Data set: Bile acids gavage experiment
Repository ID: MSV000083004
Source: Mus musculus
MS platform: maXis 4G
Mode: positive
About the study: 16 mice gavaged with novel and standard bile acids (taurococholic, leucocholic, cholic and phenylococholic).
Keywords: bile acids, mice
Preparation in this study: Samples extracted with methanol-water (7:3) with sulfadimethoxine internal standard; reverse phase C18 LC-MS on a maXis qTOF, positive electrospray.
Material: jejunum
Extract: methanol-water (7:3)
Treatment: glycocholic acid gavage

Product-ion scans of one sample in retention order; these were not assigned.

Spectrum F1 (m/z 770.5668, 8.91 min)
# mass/charge;rel. int.
146.9814;999
770.5643;588
184.0718;537
768.5879;265
711.4854;233
710.5044;227
709.5117;222
565.5212;211
587.4977;205
327.2259;176
563.5258;156
712.5112;148
395.2743;130
464.3132;130
412.2688;102
408.3161;83
588.4708;83
465.3817;83
184.8818;82
585.5161;82
381.2941;80
564.5390;80
382.3004;79
713.5163;72
627.5265;72
383.3128;71
708.4879;70
185.0796;69

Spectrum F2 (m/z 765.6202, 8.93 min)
# mass/charge;rel. int.
184.0727;999
407.3098;594
381.2955;498
408.3145;181
382.2973;137
185.0737;111
379.2776;70
327.2268;44
146.9800;43

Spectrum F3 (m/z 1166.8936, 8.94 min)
# mass/charge;rel. int.
808.5786;999
810.5970;473
809.5865;462
782.5706;280
811.6024;106
783.5734;86

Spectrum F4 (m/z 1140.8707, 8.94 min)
# mass/charge;rel. int.
782.5646;999
783.5722;390
784.5789;241
785.6022;57

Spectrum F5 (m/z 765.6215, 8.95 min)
# mass/charge;rel. int.
184.0730;999
407.3102;428
381.2960;340
185.0762;125
382.2950;79
408.3167;70
406.3286;61

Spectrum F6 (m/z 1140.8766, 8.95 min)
# mass/charge;rel. int.
782.5667;999
783.5731;433
784.5710;186
785.5723;94
184.0848;49
780.5391;44

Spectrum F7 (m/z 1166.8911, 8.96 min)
# mass/charge;rel. int.
808.5779;999
809.5772;514
810.5820;235
184.0703;199
811.6107;133
760.5693;83
809.5151;55
782.5449;54
453.2310;53
783.5670;50
751.5203;48
306.2728;44
529.3431;43
86.0982;42

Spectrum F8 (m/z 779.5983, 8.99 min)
# mass/charge;rel. int.
421.2902;999
184.0726;343
422.2955;269
381.2955;159
146.9844;132
599.5001;53
423.2980;49
353.2394;42
723.5132;40

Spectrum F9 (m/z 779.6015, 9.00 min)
# mass/charge;rel. int.
421.2901;999
184.0721;572
422.2940;217
146.9805;112
599.4952;78
381.2941;72
423.2970;68
353.2399;62
577.5090;52
382.2979;50
213.1096;48
421.2397;42
723.4832;40

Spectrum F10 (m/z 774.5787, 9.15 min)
# mass/charge;rel. int.
184.0730;999
89.0599;202
270.2375;157
177.1126;121
146.9812;114
186.0769;109
185.0796;95
191.1254;91
133.0858;86
480.2767;68
381.2447;62
153.1291;56
449.1833;55
628.5068;51
165.0903;50
458.3790;49
134.9984;49
128.0749;48
269.1370;47
171.1443;46
237.1654;46
373.9155;46
270.9745;45
307.2668;45
440.3716;45
205.1825;45
217.1646;45
356.2370;45

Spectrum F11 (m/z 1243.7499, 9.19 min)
# mass/charge;rel. int.
366.1385;999
204.0844;189
367.1384;174
184.0728;92
186.0782;61
528.1891;49
788.6149;45

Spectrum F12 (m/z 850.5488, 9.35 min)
# mass/charge;rel. int.
782.5640;999
783.5677;413
184.0722;330
133.0848;322
146.9812;256
784.5807;228
723.4940;219
497.2610;214
103.0753;196
780.5477;179
147.1033;140
191.1245;130
177.1126;125
599.5030;120
135.0032;114
848.5170;101
86.0981;91
205.1390;89
785.5768;88
781.5640;87
89.0601;81
209.1266;80
600.5038;79
781.6199;78
724.4899;76
165.0976;69
577.5179;69
848.6265;67

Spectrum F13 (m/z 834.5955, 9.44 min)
# mass/charge;rel. int.
184.0726;999
834.5920;924
146.9814;664
832.5815;664
651.5294;601
649.5135;474
773.4996;360
775.5150;322
652.5252;275
776.5190;216
650.5167;212
185.0768;194
774.5071;179
629.5411;153
86.0987;116
654.5364;109
777.5358;104
776.5832;92
489.3008;90
653.5322;79
181.0856;77
186.0726;72
650.5740;69
480.3365;68
630.5458;59
627.5349;57
490.3013;50
193.0845;49

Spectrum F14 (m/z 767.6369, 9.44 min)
# mass/charge;rel. int.
423.3051;999
367.3175;648
184.0726;382
424.3127;216
146.9794;203
368.3179;130
709.5016;111
341.3015;108
711.4926;91
186.0757;85
185.0738;80
587.5025;72
329.2422;64
627.5382;63
425.3084;50
198.1497;48
342.3077;48

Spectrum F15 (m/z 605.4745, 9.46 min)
# mass/charge;rel. int.
605.4724;999
307.2233;294
321.2386;225
309.1194;90
267.1248;53
321.1092;45
420.3086;43
286.0624;42
255.1172;40
308.2179;39
307.1231;38
153.0460;38
195.0801;38
339.1579;38
456.2375;38
179.1027;37
249.1046;36
391.2501;36
601.4877;36
277.1360;35
602.3661;34
603.3636;33
519.2801;33

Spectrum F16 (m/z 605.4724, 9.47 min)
# mass/charge;rel. int.
605.4692;999
307.2218;662
321.2372;109
123.0402;74
308.2274;70
329.1537;63
153.0462;51
195.0933;51
295.1449;48
322.2403;48
237.1114;45
251.1182;45
309.2339;44
253.1437;40
184.0804;39
209.0811;39
181.0524;39
161.1339;38
323.1906;37
363.1668;37
297.1335;37
321.1097;36
265.0940;35
438.2698;34
277.1257;33
309.1206;33

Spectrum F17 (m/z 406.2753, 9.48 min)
# mass/charge;rel. int.
126.0381;999
112.9997;106
127.0447;101
128.0401;99
99.0272;94
263.0835;59
237.1087;56
87.0057;54
184.0776;49
98.0158;44
165.0540;40

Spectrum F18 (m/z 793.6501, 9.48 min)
# mass/charge;rel. int.
184.0716;999
449.3223;919
367.3140;191
450.3196;148
185.0750;133
205.1435;62
365.1428;53
451.3299;52
179.0635;49
279.1440;49
216.0589;47
146.9768;46
231.0582;46
181.0850;45
124.9994;45
145.0709;43
331.1433;43
684.1447;43
159.1383;41
789.6422;41
466.3182;40
619.4393;40

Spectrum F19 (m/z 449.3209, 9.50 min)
# mass/charge;rel. int.
187.0356;999
188.0411;124
113.0021;107
187.0097;78
97.0668;63
283.2379;59
203.1000;57
155.0139;55
91.0543;54
123.0426;54
235.0694;51
347.3062;51
216.1351;47
109.0668;46
317.2417;46
245.1039;45
405.9903;45

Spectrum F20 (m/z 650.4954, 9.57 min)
# mass/charge;rel. int.
650.4934;999
462.3554;580
292.2247;405
463.3513;320
511.2725;162
381.2683;150
293.2217;100
375.2032;80
307.1919;70
175.1286;69
335.1753;67
159.1148;61
367.2198;61
267.1273;59
355.1916;58
251.1213;56
383.2524;56
283.1197;56
382.2599;54
377.2568;52
648.1644;52
277.1365;51
221.1115;50
283.2692;50
296.1557;50
321.1640;50
379.1714;49
193.1095;48

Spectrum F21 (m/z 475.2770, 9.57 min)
# mass/charge;rel. int.
361.1869;999
305.1243;917
249.0636;804
362.1950;370
341.3015;214
417.2509;92
135.0020;91
475.2797;91
147.1090;86
418.2552;82
306.1367;73
305.0702;69
101.0710;65
167.1080;65
173.0383;64
235.1195;63
415.2063;62
473.3097;60
473.3878;60
111.0765;58
209.1200;57
250.0603;56
430.2567;54
249.0190;52
251.0668;52
428.8245;51
263.1263;51

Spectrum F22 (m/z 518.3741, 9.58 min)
# mass/charge;rel. int.
361.1889;999
417.2525;287
305.1312;210
362.1930;124
473.3170;117
418.2531;77
249.0659;60

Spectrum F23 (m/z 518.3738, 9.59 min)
# mass/charge;rel. int.
361.1894;999
417.2515;320
362.1938;243
305.1275;210
418.2557;113
249.0653;105
363.1963;56
473.3222;55
306.1357;53
474.3177;45
113.0619;41

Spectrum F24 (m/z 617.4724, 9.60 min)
# mass/charge;rel. int.
617.4723;999
417.2612;70
196.1042;53
615.4807;51
134.9872;48
614.6126;42
235.0541;38
377.2716;37
288.9896;35
104.1072;35
241.0833;33
306.8932;33
283.2657;32
447.3852;32

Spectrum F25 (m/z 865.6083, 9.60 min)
# mass/charge;rel. int.
495.2977;999
393.2977;422
496.3104;287
184.0717;188
808.5749;133
394.2955;108
625.5051;93
809.5867;76
385.2209;70
393.1888;68
203.1646;64
393.1341;62
148.0384;59
476.8470;59
453.2293;57
391.1813;56
178.1131;55
497.3041;54
452.3020;52
734.3934;52
177.1057;49
362.1965;49
193.0853;48
205.1238;48

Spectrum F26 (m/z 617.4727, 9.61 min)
# mass/charge;rel. int.
617.4747;999
615.4521;116
615.4900;74
226.9497;70
273.0963;57
101.0724;56
214.1243;55
290.9224;54
146.1035;51
156.1738;51
129.0593;49
181.0863;47
207.1275;46
255.0961;45
378.9436;45

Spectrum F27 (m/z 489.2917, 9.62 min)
# mass/charge;rel. int.
361.1934;999
305.1284;366
417.2485;158
362.1925;155
149.0585;130
307.2603;109
148.9968;86
489.2882;81
418.2584;58
341.3001;56
249.0715;55
487.3450;46
342.3127;44
319.0968;41

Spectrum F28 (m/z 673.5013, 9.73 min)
# mass/charge;rel. int.
673.4986;999
393.2682;169
337.2385;94
338.2428;89
117.0929;77
199.0951;70
137.0647;66
200.9547;63
283.1128;60
107.0887;53
151.0692;53
331.1132;49
670.5616;49
331.1707;48
443.2602;48
297.1548;48
254.1140;47
273.1329;46
499.3666;46
319.1219;45
394.2673;44
154.9750;43
347.1927;42
197.0766;42
177.1069;41
334.2502;40
353.2569;40
181.0875;40

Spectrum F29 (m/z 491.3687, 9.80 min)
# mass/charge;rel. int.
491.3692;999
223.0306;129
148.9966;101
218.9172;71
132.1062;69
197.1305;69
376.1801;65
319.1497;62
267.1229;56
108.0570;55
128.0686;55
435.2951;55
191.0356;54
96.0769;52
225.0474;51
237.0913;51
177.1594;50
489.2870;50
125.0285;49
251.0422;49
318.7782;49
345.1930;48
405.1870;48
226.8900;47

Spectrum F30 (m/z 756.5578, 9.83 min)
# mass/charge;rel. int.
184.0727;999
756.5569;324

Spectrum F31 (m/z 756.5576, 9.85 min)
# mass/charge;rel. int.
184.0730;999
756.5510;483
185.0741;42

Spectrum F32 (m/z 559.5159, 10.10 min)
# mass/charge;rel. int.
559.5136;999
262.2534;110
557.4372;108
105.0721;85
123.0823;80
253.1370;76
216.9255;73
113.0978;62
375.2878;61
249.1416;60
177.0431;59
317.2083;56
183.0300;55
351.6975;55

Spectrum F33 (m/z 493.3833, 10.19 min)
# mass/charge;rel. int.
493.3838;999
310.2816;66
156.9652;62
198.9940;61
207.1336;56
149.1366;55
322.1942;54
267.1154;53
437.2059;53
158.9626;52
247.0921;51
132.9963;49
253.1462;49
291.1463;43
209.0640;43
259.1285;43
355.1314;43
179.0613;41
315.1882;41
447.3125;41

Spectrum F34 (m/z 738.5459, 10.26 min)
# mass/charge;rel. int.
738.5488;999
226.9547;80
184.0735;72
285.1671;64
367.1675;61
704.5410;59
238.1302;54
239.0943;51
295.1547;51
137.0547;51
312.1902;50
711.4488;50
269.9470;49
309.1688;49
185.0780;48
133.0877;47
89.0601;46
607.4755;46
158.9648;45
214.1119;45
209.0816;44
433.3751;44
135.0050;42
467.2369;42
117.0896;42
291.0602;42
579.3758;42
421.2262;41

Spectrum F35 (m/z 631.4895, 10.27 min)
# mass/charge;rel. int.
631.4888;999
181.0864;97
497.2527;97
195.0968;81
629.5214;70
465.2487;68
253.1030;63
265.0509;62
447.1972;53
200.9501;52
369.1822;52
390.2055;52
328.1846;50
303.0881;48
408.8611;47
387.1720;46
197.1185;45
329.1589;45
483.2144;45

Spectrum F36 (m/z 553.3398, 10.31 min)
# mass/charge;rel. int.
550.6228;999
551.6204;273
497.2751;268
233.1131;143
498.2849;99
441.2052;96
179.0737;95
298.3428;89
305.1330;89
211.0894;75
226.9461;62
279.1208;62
255.1234;57
251.1193;55
465.2425;55
190.0584;52
176.0419;51
197.0651;51
380.1832;51
406.2519;50
249.1020;49
253.1055;49
237.1114;48
265.0999;48
99.0454;46
292.1645;46
235.0973;46
443.2172;45

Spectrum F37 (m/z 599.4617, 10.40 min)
# mass/charge;rel. int.
599.4644;999
132.9903;69
135.0039;64
237.1116;49
123.0412;37
253.1448;29
181.0846;27
262.2338;26
80.9522;26
226.9471;22
349.1775;20
213.0558;19
261.0536;19
295.1761;19
327.0239;19
346.0421;19
301.1782;18
347.1226;18
184.1645;18
343.2021;18

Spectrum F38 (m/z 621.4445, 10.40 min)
# mass/charge;rel. int.
621.4485;999
251.1217;88
216.9167;66
226.9463;66
558.0100;64
194.9993;55
223.0868;54
619.5067;54
416.2600;52
253.1312;46
337.1637;44
619.5441;42
279.2283;41
478.9760;41
290.9868;40
385.3122;40
134.9997;38
449.1462;38
291.9444;38
501.3148;38

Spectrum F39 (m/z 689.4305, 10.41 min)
# mass/charge;rel. int.
621.4437;999
622.4422;488
686.4521;161
355.2625;141
237.1099;111
623.4536;100
685.4371;98
624.4508;69
255.2115;65
413.2190;62
253.1422;60
622.3650;60
553.3089;56
123.0391;56
355.1784;56
164.0866;55
295.1473;54
239.0862;53
270.1438;52
229.0835;51
171.1219;51
251.1270;51
309.1690;51
629.5699;51
179.0971;50
273.1716;50
120.0492;49
629.4837;49

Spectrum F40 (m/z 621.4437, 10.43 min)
# mass/charge;rel. int.
621.4418;999
341.2029;52
164.9218;38
176.0279;37
281.1416;37
228.9823;35
310.1371;35
433.2543;34
619.4296;34
297.2663;33
229.0906;32
143.9379;31
323.1252;31
152.0450;30
209.0781;30
203.0946;29
301.0857;29
307.2244;29
224.1076;28
244.9792;27
216.8840;26
283.1184;26
323.0695;26
237.1095;26
619.4633;26

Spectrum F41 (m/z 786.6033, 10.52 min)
# mass/charge;rel. int.
184.0721;999
158.9622;149
226.9490;141
185.0758;65
146.9781;51
512.2869;50
783.5660;49
300.8946;48
216.9222;43
717.5244;42
341.1538;41

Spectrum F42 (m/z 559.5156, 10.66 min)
# mass/charge;rel. int.
559.5133;999
264.2646;180
377.2276;99
134.9971;72
265.2663;69
207.1283;66
217.0747;64
189.0546;62
194.0876;62
158.9574;61
238.1484;61
493.2420;61
103.0183;57
125.0990;57
235.1344;57
145.0698;56
135.0714;54
135.1124;54
331.2059;54
353.1310;52
145.0994;51
148.9796;50
286.0701;50
499.3685;50

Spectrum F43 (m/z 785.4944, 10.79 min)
# mass/charge;rel. int.
184.0736;999
146.9834;248
232.9100;216
717.5319;118
327.2337;116
300.8929;114
435.2522;110
158.9666;81
175.0330;81
185.0794;79
421.2358;71
282.9247;71
328.2204;69
718.5304;69
164.9173;68
635.4205;68
412.2165;65
471.1703;64
226.9498;64
244.9757;62
726.5941;62
203.1727;61
179.0652;59
467.2585;59
122.0961;58
353.1846;58
191.1396;55
295.1534;54

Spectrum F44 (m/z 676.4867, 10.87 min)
# mass/charge;rel. int.
608.5035;999
609.4997;509
610.4996;162
135.0007;119
226.9507;99
270.9750;82
323.1420;71
608.4303;67
610.5435;63
200.9521;59
279.1196;58
164.9226;56
543.3495;56
614.5500;56
238.1164;55
617.4500;55
137.0553;53
194.0888;53
227.7601;53
302.2077;51
275.1233;50
179.0650;49
237.1130;49
393.2243;48
263.2373;47
289.1089;45
605.4286;45
195.1019;44

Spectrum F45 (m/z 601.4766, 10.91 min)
# mass/charge;rel. int.
601.4735;999
532.4673;410
533.4736;143
598.4630;75
83.0849;65
135.0045;57
599.4644;55
363.1365;50
176.1219;44
267.1157;44
455.2487;43
263.1138;42
181.0804;41
165.0873;41
103.0123;39
200.9544;39
237.1087;38

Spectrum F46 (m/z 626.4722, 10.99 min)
# mass/charge;rel. int.
558.4869;999
559.4869;259
623.4736;227
559.4357;129
560.4395;108
217.0834;96
253.1027;92
624.0809;82
226.9528;81
560.4879;79
195.1032;78
179.0704;74
329.1646;73
183.1073;69
181.0836;68
224.0827;63
143.1078;61
307.1450;61
251.1527;60
499.2171;60
103.0164;58
249.0905;58
451.2199;58
107.0892;57
353.0714;56
468.2655;54
281.1389;52
324.1465;51

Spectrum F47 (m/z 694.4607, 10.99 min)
# mass/charge;rel. int.
558.4850;999
559.4832;394
623.4666;123
181.0903;112
559.4324;96
112.0586;89
193.0855;81
292.2269;73
624.4481;72
270.9722;67
560.4868;67
634.4749;67
265.0878;66
561.4966;66
134.0215;65
362.9341;65
253.1388;64
294.9373;64
219.0825;63
425.2131;63
355.1323;59
359.2481;59
122.0381;58
185.0470;57
434.2793;56
219.1436;55
255.1535;55

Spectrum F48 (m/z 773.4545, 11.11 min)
# mass/charge;rel. int.
637.4808;999
638.4752;327
639.4727;124
90.9776;58
161.0157;45
177.0440;45
213.0015;44
295.2022;43

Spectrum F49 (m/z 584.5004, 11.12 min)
# mass/charge;rel. int.
584.4971;999
109.1038;50
121.0968;45
175.1455;43
251.0925;41
175.0340;37
253.1115;35
116.0806;27
95.0872;26
283.2880;26
270.9726;23
261.0996;22
227.1253;21
280.1178;21
292.1497;21
177.1579;21
193.1951;21
263.1630;21
123.0430;20
221.1155;20
323.1040;20
366.1989;20
125.0965;20
209.0689;20
111.0451;19
273.0877;19
277.1293;19
235.1281;19

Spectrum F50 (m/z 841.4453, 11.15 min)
# mass/charge;rel. int.
226.9494;999
158.9630;859
90.9761;160
637.4719;116
209.0816;103
204.1105;84
227.9562;80
253.1374;74
251.1183;72
375.2304;68
439.2304;66
176.0648;65
267.1270;65
839.7328;64
158.0166;62
177.0136;62
197.0032;62
128.1295;61
303.1701;61
158.9250;59
265.1313;59
279.1635;59
349.1781;58
181.1158;57
773.5189;57
125.1320;55
193.0844;54
639.4998;54

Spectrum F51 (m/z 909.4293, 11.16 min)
# mass/charge;rel. int.
226.9496;999
158.9662;298
294.9381;147
637.4847;114
227.9502;78
217.1788;62
639.4729;58
253.1042;57
90.9729;55
137.0595;54
179.0692;51
251.0970;50
124.0351;47
445.3455;47
226.9003;47
